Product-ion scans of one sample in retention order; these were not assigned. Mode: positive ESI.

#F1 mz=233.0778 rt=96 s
strong (>30%): 115.1072 115.9565 142.9210 147.9635 163.9619 193.0826 199.0954 210.0882 214.1519 216.0608 228.9675

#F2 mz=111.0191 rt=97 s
strong (>30%): 83.0189 88.0021 88.0216 97.0094 97.0231 102.0341 111.0168

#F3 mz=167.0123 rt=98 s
strong (>30%): 84.9579 125.9855 130.9656 144.0065 148.9746 156.0710
medium (5-30%): 109.0710 128.0205 138.0617 148.0554 162.0086

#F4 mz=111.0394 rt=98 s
strong (>30%): 79.0154 88.0208 90.0111 92.0088
medium (5-30%): 91.0184 97.0290

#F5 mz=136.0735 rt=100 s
strong (>30%): 136.0726
medium (5-30%): 91.0546 124.0327

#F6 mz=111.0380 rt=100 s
strong (>30%): 79.0191 82.0190 87.0047 88.0018 88.0227 96.0065 97.0291 98.0177 99.0105 100.0100 101.0116 101.0256 101.9518 102.0336 102.0724 106.0351

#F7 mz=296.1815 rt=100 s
strong (>30%): 183.0979
medium (5-30%): 83.0879 114.0889 119.9552 128.0611 131.1105 189.0461 203.0974 225.0396 247.0967 250.8891 254.0164 256.0059 256.9653 257.2434 268.8004 273.1937 275.2436

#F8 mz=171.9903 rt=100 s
strong (>30%): 85.9438 97.0605 107.0499 108.9652 109.0670 109.1028 114.0904 125.9889 130.0008 130.9659 131.0376 131.9198 132.0027 139.0434 150.0137 152.9532 160.0560 162.0563

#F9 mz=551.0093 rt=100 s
strong (>30%): 115.9608 209.1317 212.9190 267.9918 311.1830 329.1755 442.0024 480.5572 498.4776 521.0100 526.9871 528.0029 528.4933 529.0084 529.4937 536.9876 537.0173 539.5194

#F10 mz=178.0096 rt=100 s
strong (>30%): 132.0020 132.0602 136.0724 137.0768 141.9615 142.9734 150.0122 155.0351 167.0627
medium (5-30%): 93.0730 97.9921 101.0056 124.9720 130.9989 134.0920 145.0009 159.9553 178.0067

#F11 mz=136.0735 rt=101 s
strong (>30%): 136.0721
medium (5-30%): 113.9614 124.0437 126.8702
weak (<5%): 109.0960 117.9603 132.1105

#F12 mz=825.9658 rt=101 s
strong (>30%): 243.8930 247.8885 644.0085 825.9640
medium (5-30%): 232.9356 246.9766 247.9252 263.8945 427.9114 469.9236 471.9057 473.2729 482.0808 545.6710 636.9623 695.9236 759.9174 822.0056

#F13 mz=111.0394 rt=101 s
strong (>30%): 79.0190 80.0146 82.0318 88.0223 90.0036 91.0242 100.0099
medium (5-30%): 92.0868 92.9962 97.0268 99.0093 109.0441

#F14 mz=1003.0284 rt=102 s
strong (>30%): 457.3593 487.9144 526.5073 550.5025 571.7870 621.9235 943.9847 944.0327 944.9813
medium (5-30%): 638.7718 666.8078 719.0397 724.3915 790.9785 865.2691 882.0397 912.8923 921.9915

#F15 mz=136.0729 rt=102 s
strong (>30%): 136.0734
medium (5-30%): 75.0282 95.0960 97.8621 110.9770 115.0368 117.9599 126.0444

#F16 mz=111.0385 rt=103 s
strong (>30%): 88.0229 90.0055 96.0065 99.0093 99.8574 100.0178
medium (5-30%): 101.0375

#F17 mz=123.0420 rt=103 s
strong (>30%): 88.0215 91.0280 100.0298 104.0037 111.0373
medium (5-30%): 79.0686 102.0302

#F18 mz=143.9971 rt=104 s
strong (>30%): 84.9589 97.1036 98.0571 104.0098 114.9600 116.9767 122.0201 125.9877 126.1025 134.0297
medium (5-30%): 102.9671 121.0716 126.9644

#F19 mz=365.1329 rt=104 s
strong (>30%): 96.0904 185.0747 219.0108 250.1676 255.0577 292.8371 337.2181 352.7535 365.1371
medium (5-30%): 250.9962 280.9619 297.9095 307.2911 326.0270 331.2113 339.2238 341.2355 363.1606

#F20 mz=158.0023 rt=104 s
strong (>30%): 95.9714 112.1226 116.9746 124.0526 128.9522 137.0371 143.0114 158.0028
medium (5-30%): 141.0429

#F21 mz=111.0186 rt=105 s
strong (>30%): 79.0172 87.0042 88.0224 89.0226 97.0153 97.0310 100.0129 100.0298 107.0107 109.0216
medium (5-30%): 88.0637 90.9008 93.0672 98.9340 99.0093 99.0905 100.9675 109.1480

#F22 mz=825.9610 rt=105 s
strong (>30%): 245.8950 825.9634
medium (5-30%): 247.8906 262.8913 265.1549 266.8753 282.8263 309.8992 347.6808 358.8800 421.0066 475.3054 525.8862 542.9174 557.1201 581.9441 629.9246 693.9717

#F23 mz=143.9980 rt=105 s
strong (>30%): 79.0562 84.9595 102.8883 107.0642 125.9848 126.0957
medium (5-30%): 97.0996 99.0073 102.0080 102.9732 104.0077 115.0795 122.0214 123.0350 125.0999 144.0020

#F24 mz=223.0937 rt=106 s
strong (>30%): 223.0919
medium (5-30%): 84.9577 126.9666 133.9583 135.9744 137.0650 141.9560 159.9728 162.1044 163.0788 179.0703 179.9929 182.9911 183.9987
weak (<5%): 199.0364

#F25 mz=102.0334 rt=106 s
strong (>30%): 79.0167 88.0222 97.0277
medium (5-30%): 84.9606 89.0169 91.0258 96.8625 96.8978 97.1251 99.0132 100.0314

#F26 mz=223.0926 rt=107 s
strong (>30%): 97.9949 123.0791 141.9556 178.0464 181.9232 191.1230 197.0759 223.0895
medium (5-30%): 97.9664 183.0631 199.0617 207.1017

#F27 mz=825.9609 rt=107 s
strong (>30%): 337.9006 825.9562
medium (5-30%): 245.8962 343.9613 348.1968 349.0552 373.9344 374.4195 380.7849 449.9285 519.8792 579.9280 581.9364 638.0273 668.8596 691.0388 695.9338 802.3701

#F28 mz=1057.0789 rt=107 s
strong (>30%): 136.0701 544.7924 943.9801
medium (5-30%): 114.1016 132.1093 305.9250 408.8532 523.1423 580.4664 600.5795 673.5620 754.0035 835.8773 922.0547 924.0924 944.9653 968.5920 980.9321

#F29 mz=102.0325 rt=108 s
strong (>30%): 79.0165 88.0225 97.0262
medium (5-30%): 78.9642 80.0128 84.9430 84.9607 88.0787 91.0240 95.8680 100.0297
weak (<5%): 79.1057

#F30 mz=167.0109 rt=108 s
strong (>30%): 84.9589 125.9880 126.9845 130.9640 143.9981 164.0511
medium (5-30%): 106.0370 113.9634 127.9732 137.9799 149.0524 158.0204

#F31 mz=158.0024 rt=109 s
strong (>30%): 95.0843 106.9907 113.0940 124.9697 133.9767 134.0481 141.0853
medium (5-30%): 97.0584 135.0315 143.0399 157.9992

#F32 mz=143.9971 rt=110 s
strong (>30%): 84.9604 98.9597 102.0543 102.9691 114.0846 122.0187 125.0935 125.9844 131.9686 133.9790 144.0010
medium (5-30%): 84.9430 112.9734 114.9578

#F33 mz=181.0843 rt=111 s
strong (>30%): 97.9683 113.9646 120.0882 135.0802 139.9591 140.9602 159.9694 161.9904 165.1031 177.9854
medium (5-30%): 101.0595 141.9580 156.9042

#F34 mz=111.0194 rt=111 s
strong (>30%): 77.0273 79.0173 84.9632 87.0061 88.0058 88.0212 91.0223 97.0075 97.9960 100.0298 101.0035 106.0146 108.0385 109.0192
medium (5-30%): 85.1119 97.0271 99.0113 102.1368

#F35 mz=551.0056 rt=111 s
strong (>30%): 115.9635 117.9560 229.9292 285.0532 344.9366 461.8948 470.9897 483.5065 507.4980 527.4896 528.4961 528.9808 529.4866 537.4850 537.5380 537.9764 538.5028 546.5128

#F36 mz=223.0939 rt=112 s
strong (>30%): 97.9763 111.9878 137.0605 140.9862 141.9575 147.0837 159.0153 164.8680 180.9529 181.0252 182.9555 189.1364 198.9523 201.9843 204.0970 205.1190 207.1438 223.0929

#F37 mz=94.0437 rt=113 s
strong (>30%): 82.5379 83.0371

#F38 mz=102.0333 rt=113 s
strong (>30%): 79.0167 88.0225
medium (5-30%): 80.0183 82.0264 84.9571 91.0284 92.0448 97.0258 97.1331 100.0279

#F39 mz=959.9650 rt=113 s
strong (>30%): 115.0389 181.0786 221.0774 341.0848 395.4757 467.4115 471.9013 493.4204 507.5012 737.1472 760.9160 765.5234 933.4937 941.4702 954.5772 957.9834 959.9649
medium (5-30%): 468.9402

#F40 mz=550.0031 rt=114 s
strong (>30%): 133.9706 242.0906 246.9891 267.9102 297.8717 342.8587 361.9442 374.9049 381.9393 423.4644 434.4075 501.9670 527.0033 527.5007 527.9909 528.4864 529.0035 537.5194

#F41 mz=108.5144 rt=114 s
strong (>30%): 86.5204 97.0114 98.5109 106.0309 106.5008

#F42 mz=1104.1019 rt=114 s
strong (>30%): 180.1024 181.0825 183.0983 185.0801 332.7888 545.3315 671.3893 672.0341 716.8159 764.8133 886.3952 922.9979 943.9629 1054.9958 1090.9995
medium (5-30%): 315.1626 944.9692 1048.7864

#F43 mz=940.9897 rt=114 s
strong (>30%): 201.0124 238.9547 292.9938 361.0663 380.0049 393.7401 480.9977 489.4938 498.5040 525.8864 594.8528 606.0056 606.7897 616.9355 808.4927 816.2696 922.0731 940.9901

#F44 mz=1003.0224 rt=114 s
strong (>30%): 138.0524 626.0148 845.9192 857.0460 892.5740 901.9034 943.9832 944.9907 948.8674
medium (5-30%): 317.0202 537.9809 549.3403 579.9680 921.9885 923.0221 944.0568 944.1467 944.9418

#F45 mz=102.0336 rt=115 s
strong (>30%): 79.0171 88.0226 97.0307
medium (5-30%): 80.0111 84.9654 91.0252 100.0305

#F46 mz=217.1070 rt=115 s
strong (>30%): 133.9289 217.1062
medium (5-30%): 85.0678 97.0997 135.9280 144.0773 153.0245 153.9368 162.0638 168.9922 173.1099 174.9845 187.9257 189.9967 199.0421 199.1101 199.1319 201.1224

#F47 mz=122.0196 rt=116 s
strong (>30%): 79.0164 88.0189 97.0310 100.0258 109.0337

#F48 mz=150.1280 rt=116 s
strong (>30%): 150.1279
medium (5-30%): 84.9724 110.0084 130.9623 132.0012 138.0524
weak (<5%): 88.0114 107.0066 109.0669 121.0277 130.9782 131.9595 133.0155 135.1007 136.1206 138.0196

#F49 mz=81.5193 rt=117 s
strong (>30%): 79.0177
medium (5-30%): 76.6243

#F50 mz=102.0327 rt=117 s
strong (>30%): 79.0174 88.0227 91.0298 97.0251
medium (5-30%): 81.9488 84.9595

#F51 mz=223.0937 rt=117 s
strong (>30%): 141.9542 223.0938
medium (5-30%): 97.9723 128.9612 139.9598 157.0238 159.9702 160.9888 162.9340 181.9312 182.9823 183.1142 187.0019 199.9640 200.0653 207.0959 216.9774 217.9635

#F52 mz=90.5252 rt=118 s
strong (>30%): 79.0170 88.0223
medium (5-30%): 80.4585 81.5209
weak (<5%): 88.4039

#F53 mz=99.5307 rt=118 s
strong (>30%): 79.0154 85.0200 88.0002 88.0226
medium (5-30%): 77.9997

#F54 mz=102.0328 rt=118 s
strong (>30%): 79.0169 88.0220 97.0300 100.0377
medium (5-30%): 79.0667 84.9631 88.0693 90.9937 91.0198 91.0507 94.0740 95.0358 97.8580
weak (<5%): 80.0377

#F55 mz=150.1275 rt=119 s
strong (>30%): 150.1272
medium (5-30%): 132.0027 135.1056
weak (<5%): 84.9522 85.8866 88.0133 89.0620 104.0077 105.0312 109.0835 110.0063 120.0772 121.0234 128.0250 138.0781 138.9518 139.9977 147.0667

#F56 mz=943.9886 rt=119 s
strong (>30%): 943.9882
medium (5-30%): 362.9899 416.8030 417.9780 454.4822 465.7306 473.0346 507.4977 525.9319 535.1089 546.9500 550.9367 560.9786 716.4269 748.0043 800.3026 901.9930 926.7261

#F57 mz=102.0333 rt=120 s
strong (>30%): 79.0172 88.0227 97.0267
medium (5-30%): 82.0241 83.1078 84.9601 89.0226 90.9957 91.0318 100.0311

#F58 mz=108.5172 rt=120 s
strong (>30%): 89.0076 95.0320 96.9938

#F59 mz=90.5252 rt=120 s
strong (>30%): 79.0166 88.0226
medium (5-30%): 79.5170 80.6158 90.5240
weak (<5%): 88.2058

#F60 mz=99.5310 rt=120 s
strong (>30%): 78.9996 79.0133 81.0147 82.0120 86.0011 86.9987 88.0205 96.0046 97.0322
medium (5-30%): 97.1095

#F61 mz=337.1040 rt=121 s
strong (>30%): 110.0732 136.0767 198.0551 222.9932 223.0289 224.0406 225.1085 238.9148 275.0489 295.1509 307.0646 317.0452 337.1042
medium (5-30%): 195.0195 223.9661 303.1053 320.1214 335.1785

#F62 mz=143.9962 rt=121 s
strong (>30%): 84.9584 98.9915 99.9701 116.9682 117.9798 122.0226 123.0483 125.9861 127.0704 143.9971
medium (5-30%): 99.0054 125.0922 126.9869 127.9936 132.9652

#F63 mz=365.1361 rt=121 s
strong (>30%): 261.0683 363.2139 365.1390
medium (5-30%): 107.0870 164.1074 232.9266 234.1431 243.1012 243.9553 257.0355 287.9908 297.0550 303.1607 314.0614 336.2615 339.2277 361.8233 363.0053

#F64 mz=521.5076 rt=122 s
strong (>30%): 223.0973 242.1868 249.1605 263.1336 424.4769 498.4933 498.5926 498.9978 507.4959 508.0004
medium (5-30%): 168.9898 187.9423 378.0524 379.9508 386.4686 424.9732 434.9639 490.1152

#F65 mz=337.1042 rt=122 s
strong (>30%): 337.1029
medium (5-30%): 179.1104 187.1001 209.1606 221.0273 224.0972 229.0701 253.0563 265.0515 271.9190 284.0898 284.9660 288.8866 295.0074 303.3098 312.0403 315.0710 324.2115

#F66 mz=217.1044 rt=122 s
strong (>30%): 95.0922 150.0163 177.0309 183.0983 186.9994 193.0043 193.0955 208.0769 217.1083
medium (5-30%): 106.0638 115.9673 125.9873 128.9885 138.9684 157.0863 190.9802 199.1293 211.0385

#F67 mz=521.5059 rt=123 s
strong (>30%): 268.1188 352.2903 430.0962 475.3143 498.4962 507.4929 508.4907 509.9893
medium (5-30%): 208.0911 250.9111 259.1488 263.0851 325.0576 342.9067 347.8331 373.1269 387.8233 442.4710

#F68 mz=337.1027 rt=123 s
strong (>30%): 127.0788 136.0674 152.9999 169.0440 202.0663 223.0928 230.1043 230.9080 283.0206 313.0288 335.0727 335.2440 337.1075
medium (5-30%): 188.0759 224.1001 226.1156 282.9972 288.9270

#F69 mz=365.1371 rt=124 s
strong (>30%): 167.0626 182.9070 185.0799 212.0080 226.9543 233.0723 250.0009 313.0605 365.1379
medium (5-30%): 242.9801 247.1111 277.1222 287.0694 296.9040 300.9228 342.0117 349.1910 353.0190

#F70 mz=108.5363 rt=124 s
strong (>30%): 77.9980 82.9972 84.9564 95.9441 98.0138 99.9641
medium (5-30%): 99.9781 101.1156 102.1086

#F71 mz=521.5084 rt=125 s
strong (>30%): 93.0691 242.1462 289.1365 330.9540 395.4873 413.9554 455.2291 481.0847 489.4891 492.4701 498.4895 498.9793 507.4957 507.5308 507.9902 516.5084
medium (5-30%): 360.0647 364.1889

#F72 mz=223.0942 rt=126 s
strong (>30%): 223.0937
medium (5-30%): 97.9664 123.1233 141.9601 141.9803 149.0427 156.9814 159.9692 160.9863 163.9849 176.9725 181.0920 181.9581 193.0361 197.0451 200.9672 204.0627 216.9716

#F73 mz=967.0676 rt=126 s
strong (>30%): 922.0145 923.0156
medium (5-30%): 249.9284 259.9470 431.9718 454.9236 476.1996 489.1151 530.3958 677.9922 689.4075 693.9769 710.9241 773.3679 922.5624 922.6954 924.0622 932.9706

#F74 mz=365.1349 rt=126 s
strong (>30%): 99.1182 137.0557 153.0565 165.0135 188.9146 213.0146 231.0803 251.0466 286.1697 286.8704 303.1440 306.2767 323.2194 326.0342 342.8992 346.3128 363.1729 365.1342

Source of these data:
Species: Homo sapiens
Acquired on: maXis
This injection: extract: ethanol-water (1:1); time: 4 months after first collection (Time2); material: phone surface swab; method: maXis Impact, ESI positive
Title: Trace detection 10 volunteers 4 months later Time2
